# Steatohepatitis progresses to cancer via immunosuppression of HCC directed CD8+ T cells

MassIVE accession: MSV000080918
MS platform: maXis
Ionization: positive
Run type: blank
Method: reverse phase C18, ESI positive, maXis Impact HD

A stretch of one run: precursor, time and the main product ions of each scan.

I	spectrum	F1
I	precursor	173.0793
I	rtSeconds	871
   peak_mz  rel. int.
---------------------
   104.993          4
   131.063          5
   171.093          6
   173.079        100

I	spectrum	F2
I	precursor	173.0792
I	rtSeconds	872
   peak_mz  rel. int.
---------------------
   130.065         10
   131.066          9
   132.989          7
   149.943          7
   173.081        100

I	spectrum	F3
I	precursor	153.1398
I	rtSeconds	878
   peak_mz  rel. int.
---------------------
   137.110          2
   153.139        100

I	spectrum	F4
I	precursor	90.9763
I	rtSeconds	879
   peak_mz  rel. int.
---------------------
    88.004        100

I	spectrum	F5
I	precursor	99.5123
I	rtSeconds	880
   peak_mz  rel. int.
---------------------
    74.938          4
    87.004          7
    88.003         49
    89.001          6
    92.948          5
    97.009        100
    98.008         15

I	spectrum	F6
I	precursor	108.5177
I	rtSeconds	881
   peak_mz  rel. int.
---------------------
    77.998          4
    87.005         68
    88.027         12
    89.010         10
    95.013         10
    96.011         21
    97.010         15
    98.013        100
    99.013          7
   105.013          9
   105.039          7

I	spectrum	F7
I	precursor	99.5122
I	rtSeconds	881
   peak_mz  rel. int.
---------------------
    78.997          9
    87.003         18
    87.861          3
    88.004         36
    89.002          9
    96.008         10
    97.010        100
    98.007         22

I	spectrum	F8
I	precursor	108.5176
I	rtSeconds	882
   peak_mz  rel. int.
---------------------
    77.999         14
    85.009          5
    86.004         54
    87.005         92
    88.004         13
    94.010         23
    95.013         10
    96.008         49
    97.011         20
    97.951          9
    98.013        100
    98.950          9
   104.036         17
   106.014         11

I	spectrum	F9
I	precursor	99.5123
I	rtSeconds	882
   peak_mz  rel. int.
---------------------
    74.937          4
    78.999          5
    83.996          6
    87.004         46
    88.004         39
    89.001          3
    89.102          3
    90.949          4
    96.009         27
    96.965          4
    97.009        100
    98.007         22

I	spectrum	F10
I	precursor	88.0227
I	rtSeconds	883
   peak_mz  rel. int.
---------------------
    74.932         46
    77.997         43
    86.010        100

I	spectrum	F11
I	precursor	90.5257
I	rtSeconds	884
   peak_mz  rel. int.
---------------------
    77.998          8
    79.000          6
    79.016         23
    86.020          6
    87.004        100
    88.003         44
    88.022         67
    88.059          4

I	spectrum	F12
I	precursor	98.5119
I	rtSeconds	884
   peak_mz  rel. int.
---------------------
    87.004        100
    89.936          5
    90.949         12
    95.013          6
    96.009         75
    97.008         59

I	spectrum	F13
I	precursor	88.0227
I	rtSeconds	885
   peak_mz  rel. int.
---------------------
    74.998         73
    85.005         43
    86.007        100

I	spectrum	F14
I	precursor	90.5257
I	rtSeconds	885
   peak_mz  rel. int.
---------------------
    78.000          4
    78.993          6
    79.018         22
    87.003        100
    87.095          4
    88.004         27
    88.023         38
    88.999          4

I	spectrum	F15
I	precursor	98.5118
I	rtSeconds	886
   peak_mz  rel. int.
---------------------
    79.002         10
    83.050         11
    84.001         12
    86.007         24
    87.005         94
    88.006         22
    95.013         19
    95.950         15
    96.010        100
    96.880         11

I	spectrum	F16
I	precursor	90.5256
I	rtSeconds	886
   peak_mz  rel. int.
---------------------
    77.999          5
    79.017         17
    87.004        100
    88.005         11
    88.023         51

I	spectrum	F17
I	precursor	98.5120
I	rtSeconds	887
   peak_mz  rel. int.
---------------------
    77.996         19
    79.015         11
    82.995          9
    86.007          9
    87.004        100
    88.004         21
    90.007          6
    90.949         21
    95.013         17
    96.011         68
    97.010         37

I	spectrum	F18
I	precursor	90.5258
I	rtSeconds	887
   peak_mz  rel. int.
---------------------
    77.998         11
    79.015          5
    87.003        100
    88.003         17
    88.024         49

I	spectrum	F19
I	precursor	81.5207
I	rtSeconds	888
   peak_mz  rel. int.
---------------------
    76.514         38
    78.052          4
    79.018        100

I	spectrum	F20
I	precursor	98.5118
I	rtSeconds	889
   peak_mz  rel. int.
---------------------
    77.998          7
    86.007         15
    87.003        100
    87.991          4
    88.005          7
    88.023          4
    90.946         11
    95.012          4
    96.009         58
    97.009         15

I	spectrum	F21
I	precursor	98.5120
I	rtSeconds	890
   peak_mz  rel. int.
---------------------
    77.998          9
    87.004         88
    88.003          4
    88.902          4
    90.948          5
    95.012          9
    95.033          3
    96.009        100
    97.011         15

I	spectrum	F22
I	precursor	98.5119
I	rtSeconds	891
   peak_mz  rel. int.
---------------------
    86.008          6
    87.004        100
    88.951          6
    90.948          4
    96.009         74

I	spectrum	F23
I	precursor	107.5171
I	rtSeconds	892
   peak_mz  rel. int.
---------------------
    84.015         50
    86.007         26
    88.951         10
    93.022        100
    95.030          9
   104.023         16
   105.011         15
   105.934          9

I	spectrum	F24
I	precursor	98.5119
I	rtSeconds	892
   peak_mz  rel. int.
---------------------
    77.997         10
    86.004          5
    87.003        100
    88.004          4
    90.950          5
    92.001          3
    95.012         15
    96.009         72

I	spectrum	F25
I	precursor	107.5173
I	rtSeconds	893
   peak_mz  rel. int.
---------------------
    84.014         98
    86.004         77
    93.021        100
    95.010         22
    99.953         19
   100.016         25
   104.021         24

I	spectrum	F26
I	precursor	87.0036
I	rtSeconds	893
   peak_mz  rel. int.
---------------------
    75.008         12
    76.999         26
    82.978         31
    84.013        100

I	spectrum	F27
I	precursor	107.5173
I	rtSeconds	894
   peak_mz  rel. int.
---------------------
    75.009         33
    81.999         30
    84.014         58
    86.976         12
    90.126         12
    90.904         21
    93.019        100
    95.013         22
    97.007         25
    97.992         23
   104.023         27
   104.038         29

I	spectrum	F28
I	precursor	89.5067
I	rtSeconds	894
   peak_mz  rel. int.
---------------------
    77.998          7
    86.006         14
    87.004        100

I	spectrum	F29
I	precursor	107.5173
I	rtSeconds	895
   peak_mz  rel. int.
---------------------
    79.019         20
    84.014         18
    86.111         16
    87.002         17
    93.019        100
    95.011         43
    96.009         24
   103.034          8
   105.030         20

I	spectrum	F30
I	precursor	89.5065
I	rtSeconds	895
   peak_mz  rel. int.
---------------------
    77.998          8
    86.006         10
    87.003        100

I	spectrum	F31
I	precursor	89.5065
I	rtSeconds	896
   peak_mz  rel. int.
---------------------
    77.997          7
    86.006         13
    87.004        100

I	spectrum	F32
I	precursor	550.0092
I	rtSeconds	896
   peak_mz  rel. int.
---------------------
   113.964          3
   115.959         19
   133.971         24
   151.979          7
   167.937          3
   184.952          4
   247.934          3
   319.935          4
   525.998         11
   526.505          8
   526.996        100
   527.500         14
   527.996          5
   538.002          5
   538.351          3
   538.498          8
   540.007          3
   545.956          4

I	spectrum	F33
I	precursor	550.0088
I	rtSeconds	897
   peak_mz  rel. int.
---------------------
   113.964          5
   115.960         18
   131.976          8
   133.970         36
   246.924          5
   247.934          5
   335.163          7
   470.994          8
   508.298          7
   525.997          8
   526.497         11
   526.922          6
   526.991        100
   527.494         22
   528.002          5
   528.042          4
   528.992          6
   538.513         14

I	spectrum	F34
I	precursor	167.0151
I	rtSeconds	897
   peak_mz  rel. int.
---------------------
    84.958         85
    87.033          7
   102.971         18
   117.050          6
   118.945          8
   120.980          6
   124.087         12
   125.986         82
   143.997        100
   144.977          6
   146.002          6
   149.086          6
   151.098          8
   155.987          9
   160.993          6
   161.969          6
   162.007         46
   163.020          7

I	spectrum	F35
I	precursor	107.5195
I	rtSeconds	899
   peak_mz  rel. int.
---------------------
    76.999          5
    77.998          7
    82.974          3
    84.016          4
    86.007         29
    86.037          3
    87.004        100
    90.948          3
    92.046          4
    94.011          5
    94.994          4
    95.010         16
    96.010         55
    97.954          4
    99.946          7

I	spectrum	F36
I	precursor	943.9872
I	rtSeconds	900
   peak_mz  rel. int.
---------------------
   288.937         12
   325.125         14
   385.849         12
   425.970         11
   523.384         14
   540.629         11
   570.131         11
   620.548         13
   654.852         11
   661.199         12
   682.348         11
   709.213         13
   722.995         16
   819.320         11
   838.086         19
   839.220         13
   899.991         15
   943.989        100

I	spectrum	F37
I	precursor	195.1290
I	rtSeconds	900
   peak_mz  rel. int.
---------------------
    93.068         21
   108.959         30
   111.983         29
   126.962         20
   132.961         37
   141.979         16
   142.959         26
   153.980         17
   154.968         27
   155.977         94
   164.987         69
   165.010         16
   166.106         17
   168.983         24
   171.993         16
   173.987        100
   178.117         17
   191.997         16
